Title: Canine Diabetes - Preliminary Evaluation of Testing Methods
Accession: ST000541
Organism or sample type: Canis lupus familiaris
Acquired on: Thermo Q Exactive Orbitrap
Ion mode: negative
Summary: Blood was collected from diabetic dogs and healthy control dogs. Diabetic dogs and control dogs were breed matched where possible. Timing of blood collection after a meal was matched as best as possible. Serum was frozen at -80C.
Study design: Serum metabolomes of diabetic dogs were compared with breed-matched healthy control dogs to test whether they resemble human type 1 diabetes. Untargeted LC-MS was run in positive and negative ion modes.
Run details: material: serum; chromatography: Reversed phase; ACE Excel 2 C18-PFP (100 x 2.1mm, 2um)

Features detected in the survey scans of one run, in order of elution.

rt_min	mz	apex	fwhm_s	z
0.05	120.032	5.3e5	1	-
0.05	108.020	3.8e5	1	-
0.05	123.031	3.2e5	1	-
0.05	126.031	2.6e5	1	-
0.05	124.015	1.8e5	1	-
0.05	148.027	1.8e5	1	-
0.05	126.905	1.2e5	1	-
0.05	145.052	4.6e5	2	-
0.05	119.036	3.9e5	1	-
0.05	110.036	2.8e5	2	-
0.05	134.047	1.7e5	1	-
0.05	179.057	1.6e5	1	-
0.05	90.009	1.5e5	1	-
0.05	94.004	1.5e5	1	-
0.05	123.057	1.0e5	1	-
0.05	197.030	7.7e4	1	-
0.06	163.898	5.9e5	1	-
0.06	134.895	5.5e5	1	-
0.06	174.887	5.0e5	1	-
0.06	125.900	5.0e5	1	-
0.06	850.561	4.7e5	1	1
0.06	824.545	4.7e5	1	1
0.06	306.919	3.0e5	1	-
0.06	802.560	2.8e5	1	1
0.06	84.951	2.6e5	1	-
0.06	163.063	2.3e5	1	-
0.06	165.041	2.3e5	1	-
0.06	203.938	2.2e5	1	-
0.06	149.995	2.2e5	1	-
0.06	826.558	2.0e5	1	-
0.06	800.546	1.7e5	1	-
0.06	828.575	1.4e5	1	-
0.06	114.990	1.2e5	1	-
0.06	162.982	1.1e5	1	-
0.06	308.916	1.0e5	1	-
0.06	250.885	9.1e4	1	-
0.06	318.873	8.4e4	1	-
0.06	114.934	5.3e5	1	-
0.06	115.921	4.8e5	1	-
0.06	146.923	4.4e5	1	-
0.06	118.927	2.8e5	1	-
0.06	384.935	2.6e5	1	-
0.06	135.971	2.6e5	1	-
0.06	194.924	2.1e5	1	-
0.06	99.926	2.0e5	1	-
0.06	328.904	1.8e5	1	-
0.06	129.976	1.7e5	1	-
0.06	148.919	1.7e5	1	-
0.06	252.903	1.5e5	1	-
0.06	384.862	1.4e5	1	-
0.06	216.854	1.4e5	1	-
0.06	452.923	1.2e5	1	-
0.06	310.863	7.8e4	1	-
0.07	242.943	6.2e5	2	-
0.07	394.891	5.2e5	1	-
0.07	136.863	4.1e5	1	-
0.07	188.933	3.2e5	1	-
0.07	109.986	2.9e5	1	-
0.07	178.978	2.9e5	1	-
0.07	102.949	2.7e5	2	-
0.07	310.931	2.7e5	1	-
0.07	308.864	2.5e5	1	-
0.07	240.911	2.5e5	1	-
0.07	177.900	2.5e5	1	-
0.07	189.931	2.3e5	1	-
0.07	128.960	2.0e5	1	-
0.07	121.030	1.9e5	1	-
0.07	320.888	1.6e5	1	-
0.07	378.918	1.6e5	1	-
0.07	133.910	1.6e5	1	-
0.07	143.924	1.5e5	1	-
0.07	255.916	1.4e5	1	-
0.07	113.981	1.3e5	2	-
0.07	336.859	1.3e5	1	-
0.07	139.897	1.3e5	1	-
0.07	150.983	1.1e5	1	-
0.07	472.834	1.0e5	1	-
0.07	137.024	9.9e4	1	-
0.07	232.915	9.6e4	6	-
0.07	376.851	8.7e4	1	-
0.07	154.974	8.6e4	1	-
0.07	299.919	8.0e4	1	-
0.07	257.918	7.9e4	1	-
0.07	145.942	7.6e4	2	-
0.07	213.055	7.5e4	1	-
0.07	122.036	6.3e5	1	-
0.07	109.041	6.0e5	2	-
0.07	143.939	6.0e5	1	-
0.07	125.036	4.2e5	1	-
0.07	136.052	3.5e5	2	-
0.07	107.025	3.3e5	1	-
0.07	108.020	2.9e5	1	-
0.07	111.020	2.9e5	1	-
0.07	231.931	2.8e5	2	1
0.07	148.052	2.7e5	1	-
0.07	152.979	2.7e5	5	-
0.07	140.047	2.7e5	1	-
0.07	123.020	2.2e5	2	-
0.07	164.957	2.2e5	1	-
0.07	127.051	1.6e5	1	-
0.07	121.041	1.6e5	1	-
0.07	95.025	1.5e5	1	-
0.07	150.031	1.5e5	1	-
0.07	116.035	1.4e5	1	-
0.07	184.929	1.3e5	1	-
0.07	140.986	1.2e5	3	-
0.07	97.040	9.7e4	1	-
0.07	207.931	8.5e4	1	-
0.07	140.939	8.4e4	1	-
0.07	185.933	7.7e4	1	-
0.07	128.035	7.3e4	33	-
0.07	130.015	4.6e5	3	-
0.07	84.009	3.5e5	1	-
0.07	124.028	2.2e5	1	-
0.07	114.020	1.9e5	25	-
0.07	99.020	1.4e5	6	-
0.07	155.991	1.3e5	1	-
0.07	157.025	1.0e5	1	-
0.07	169.026	9.3e4	1	-
0.07	102.020	8.8e4	19	-
0.07	139.015	8.0e4	1	-
0.07	96.009	7.9e4	1	-
0.08	188.913	4.3e5	31	-
0.08	103.003	3.0e5	10	-
0.08	199.981	1.2e5	2	-
0.08	344.880	1.0e5	19	-
0.08	178.884	2.0e5	16	-
0.08	185.913	1.4e5	3	1
0.08	229.916	7.8e4	5	-
0.09	101.024	1.3e5	12	-
0.10	162.839	6.1e5	12	-
0.10	88.964	8.3e4	2	-
0.11	160.842	6.6e5	12	-
0.11	164.836	2.0e5	12	-
0.11	199.805	7.5e4	10	-
0.13	197.808	1.7e5	12	-
0.13	195.811	1.4e5	12	-
0.14	132.030	2.4e5	16	1
0.14	92.007	1.4e5	6	-
0.14	138.031	1.5e5	12	-
0.15	92.025	5.5e5	6	-
0.15	89.075	7.4e4	3	-
0.15	100.988	7.4e4	5	-
0.19	72.992	5.3e5	33	-
0.19	92.007	1.5e5	3	-
0.20	92.025	4.0e5	4	-
0.22	103.015	1.7e5	33	-
0.22	100.988	8.3e4	5	-
0.22	257.819	8.0e4	30	-
0.23	75.008	1.3e5	34	-
0.23	255.822	7.8e4	23	-
0.23	112.999	2.8e5	31	-
0.23	198.936	1.7e5	33	-
0.26	92.025	2.6e5	1	-
0.27	89.075	9.8e4	2	-
0.28	92.025	2.2e5	2	-
0.31	92.025	1.8e5	2	-
0.33	127.015	9.6e4	33	-
0.35	92.025	1.8e5	1	-
0.35	88.965	1.7e5	7	-
0.36	134.994	1.6e5	31	-
0.36	89.075	1.1e5	2	-
0.36	100.988	9.8e4	10	-
0.37	148.955	8.6e4	32	-
0.37	88.899	8.3e4	2	-
0.40	186.965	1.7e5	31	-
0.40	89.010	1.7e5	22	-
0.41	89.075	7.5e4	2	-
0.42	87.008	3.5e5	33	-
0.42	117.986	1.5e5	32	-
0.42	92.007	1.6e5	16	-
0.42	96.960	1.4e5	13	-
0.45	89.024	1.6e5	32	-
0.46	133.014	1.6e5	30	-
0.46	92.007	1.5e5	2	-
0.47	88.965	1.7e5	13	-
0.48	118.999	5.8e5	33	-
0.49	92.007	1.6e5	2	-
0.51	96.969	4.4e5	33	-
0.51	196.921	9.8e4	31	-
0.52	178.983	2.0e5	27	-
0.54	222.936	1.1e5	32	-
0.55	204.979	1.1e5	25	-
0.55	100.988	1.0e5	9	-
0.55	92.025	8.2e4	5	-
0.56	232.903	4.2e5	31	1
0.56	322.898	2.5e5	31	1
0.56	204.957	1.2e5	5	-
0.56	298.917	2.7e5	23	-
0.56	197.808	2.3e5	3	-
0.56	232.974	1.4e5	27	-
0.56	100.988	9.1e4	3	-
0.57	195.811	1.8e5	4	-
0.57	199.805	1.0e5	4	-
0.57	89.010	1.7e5	5	-
0.58	205.840	1.1e5	3	-
0.58	207.837	9.6e4	3	-
0.59	176.962	4.0e5	5	1
0.59	221.941	7.4e4	32	-
0.59	290.948	4.6e5	3	1
0.59	216.930	2.5e5	3	1
0.59	130.984	1.2e5	3	1
0.59	148.950	1.0e5	3	-
0.60	206.973	3.8e5	8	-
0.60	256.955	1.8e5	5	-
0.60	88.966	1.6e5	3	-
0.60	178.949	9.8e4	3	-
0.60	280.941	8.0e4	3	-
0.60	164.927	5.0e5	3	1
0.60	304.914	3.3e5	2	1
0.60	288.936	1.6e5	2	1
0.60	302.898	1.4e5	2	-
0.60	208.917	1.2e5	3	-
0.60	176.826	8.2e4	2	-
0.60	286.920	7.4e4	2	1
0.61	172.940	5.7e5	3	-
0.61	150.963	9.8e4	33	-
0.61	418.903	3.5e5	3	1
0.61	150.983	2.7e5	7	-
0.61	284.917	1.7e5	2	-
0.61	134.865	1.5e5	3	-
0.61	224.950	1.3e5	2	-
0.61	232.915	1.0e5	2	-
0.61	136.872	9.9e4	1	-
0.61	328.907	9.5e4	1	-
0.61	372.901	9.5e4	2	-
0.61	330.925	9.5e4	2	-
0.61	180.862	7.5e4	1	-
0.61	228.960	5.7e5	3	1
0.61	240.928	5.0e5	2	1
0.61	146.947	2.7e5	1	-
0.61	132.868	1.8e5	3	-
0.61	440.886	1.5e5	1	-
0.61	164.957	1.5e5	1	-
0.61	530.881	1.3e5	1	-
0.61	286.934	1.0e5	2	-
0.61	148.944	8.9e4	1	-
0.61	300.902	8.1e4	1	-
0.61	396.895	7.6e4	1	-
0.62	378.918	6.2e5	2	1
0.62	84.990	6.1e5	2	-
0.62	310.931	5.9e5	1	1
0.62	308.915	3.7e5	1	-
0.62	226.966	3.7e5	1	1
0.62	376.903	2.5e5	1	-
0.62	294.953	2.1e5	2	1
0.62	236.916	1.5e5	1	-
0.62	123.902	1.3e5	1	-
0.62	352.906	1.0e5	1	-
0.62	172.970	9.2e4	1	-
0.62	125.900	8.4e4	1	-
0.62	358.947	8.2e4	1	-
0.62	374.887	7.6e4	1	-
0.62	222.947	7.5e4	34	-
0.62	268.953	5.2e5	2	1
0.62	514.894	3.5e5	2	1
0.62	362.940	3.2e5	2	1
0.62	128.980	2.9e5	1	-
0.62	580.868	2.0e5	2	1
0.62	178.957	1.9e5	3	-
0.62	444.891	1.9e5	1	-
0.62	512.880	1.5e5	1	-
0.62	304.903	1.5e5	1	-
0.62	378.888	1.5e5	2	-
0.62	340.937	1.3e5	1	-
0.62	336.941	8.9e4	2	-
0.62	244.929	8.5e4	2	-
0.62	498.917	8.4e4	2	-
0.62	356.906	7.4e4	2	-
0.62	536.897	6.4e5	1	1
0.62	358.922	5.7e5	2	1
0.62	334.924	5.1e5	2	1
0.62	380.904	5.0e5	2	1
0.62	448.891	4.3e5	2	1
0.62	516.878	3.6e5	2	1
0.62	402.911	2.9e5	2	1
0.62	582.886	2.4e5	2	-
0.62	446.875	2.2e5	2	1
0.62	292.951	1.8e5	2	-
0.62	718.852	1.7e5	2	-
0.62	514.861	1.6e5	2	1
0.62	116.934	1.3e5	1	-
0.62	155.991	1.0e5	3	-
0.62	760.854	9.8e4	1	-
0.62	184.970	9.3e4	2	-
0.62	430.929	9.2e4	2	-
0.62	852.813	8.1e4	2	-
0.63	648.875	6.7e5	2	1
0.63	584.866	3.5e5	2	1
0.63	652.854	2.9e5	2	1
0.63	114.936	2.8e5	1	-
0.63	720.845	2.8e5	2	1
0.63	788.831	2.5e5	2	-
0.63	490.865	1.5e5	2	-
0.63	755.851	1.5e5	2	-
0.63	856.822	1.5e5	2	1
0.63	686.855	9.4e4	1	-
0.63	782.835	9.4e4	1	-
0.63	582.846	8.7e4	1	-
0.63	550.873	8.1e4	2	-
0.63	551.880	8.0e4	2	-
0.63	688.864	1.6e5	2	-
0.63	789.845	1.6e5	2	-
0.63	687.862	1.5e5	2	-
0.63	620.877	1.4e5	2	-
0.63	756.855	1.4e5	2	-
0.63	558.884	1.1e5	2	-
0.63	823.842	1.1e5	2	1
0.63	891.830	1.1e5	2	-
0.63	619.868	1.1e5	2	-
0.63	753.842	9.3e4	1	-
0.63	670.853	9.2e4	2	-
0.63	854.820	9.2e4	2	-
0.63	602.847	8.6e4	2	-
0.63	654.869	6.7e5	2	1
0.63	722.857	5.6e5	2	1
0.63	790.845	4.7e5	2	1
0.63	858.832	3.8e5	2	1
0.63	757.859	3.1e5	2	-
0.63	926.820	2.7e5	2	1
0.63	315.935	1.5e5	3	-
0.63	893.834	1.4e5	2	-
0.63	924.808	1.1e5	2	1
0.63	792.353	1.0e5	2	-
0.63	994.808	9.4e4	2	1
0.64	759.368	3.1e5	2	-
0.64	861.852	2.6e5	2	1
0.64	825.846	2.2e5	2	-
0.64	895.343	2.2e5	2	-
0.64	929.336	2.0e5	2	2
0.64	621.884	1.6e5	2	-
0.64	658.892	1.6e5	2	-
0.64	794.868	1.0e5	1	-
0.64	758.359	9.5e4	2	-
0.64	724.366	9.0e4	2	-
0.64	860.342	8.0e4	1	-
0.64	738.832	7.7e4	2	-
0.64	961.820	7.6e4	2	-
0.64	894.841	6.0e5	2	1
0.64	725.374	2.9e5	2	-
0.64	689.872	2.7e5	2	-
0.64	691.381	2.5e5	2	-
0.64	963.330	1.4e5	2	-
0.64	944.809	1.3e5	1	-
0.64	664.871	1.1e5	1	-
0.64	826.348	1.0e5	2	-
0.64	622.891	2.5e5	1	-
0.64	827.356	2.4e5	2	2
0.64	876.822	1.9e5	1	-
0.64	587.888	1.8e5	2	-
0.64	731.849	9.9e4	1	-
0.64	383.924	7.9e4	2	-
0.64	937.321	7.8e4	1	-
0.64	874.806	7.4e4	1	-
0.65	766.854	3.5e5	1	1
0.65	793.362	3.4e5	2	2
0.65	962.828	3.3e5	2	-
0.65	996.822	3.2e5	2	1
0.65	732.862	3.0e5	1	1
0.65	698.866	2.7e5	2	-
0.65	800.849	2.6e5	2	-
0.65	868.836	2.6e5	1	1
0.65	834.842	2.5e5	2	1
0.65	861.350	2.3e5	2	-
0.65	902.829	2.0e5	2	-
0.65	936.823	1.9e5	1	-
0.65	897.819	1.6e5	1	-
0.65	970.816	1.1e5	1	-
0.65	140.981	8.2e4	3	-
0.65	835.342	7.9e4	1	2
0.65	801.348	7.6e4	1	-
0.65	400.909	6.6e5	2	-
0.65	662.840	6.4e5	1	-
0.65	730.828	5.9e5	1	-
0.65	866.804	5.7e5	1	-
0.65	798.816	5.2e5	1	-
0.65	672.860	4.5e5	2	1
0.65	264.934	4.2e5	2	-
0.65	934.792	4.0e5	1	-
0.65	727.850	3.8e5	1	-
0.65	740.847	3.8e5	2	-
0.65	829.832	3.6e5	1	-
0.65	808.834	3.1e5	1	-
0.65	795.837	3.1e5	1	-
0.65	693.856	3.0e5	1	-
0.65	761.845	3.0e5	1	-
0.65	232.935	2.9e5	1	-
0.65	931.813	2.3e5	1	-
0.65	659.861	1.8e5	1	-
0.65	657.386	1.4e5	2	-
0.65	625.869	1.4e5	1	-
0.65	965.806	1.4e5	1	-
0.65	388.876	1.4e5	1	-
0.65	298.906	1.3e5	1	-
0.65	451.912	1.2e5	2	-
0.65	456.863	1.1e5	1	-
0.65	692.847	1.0e5	1	-
0.65	208.937	9.6e4	1	-
0.65	256.912	8.8e4	1	-
0.65	320.889	8.6e4	1	-
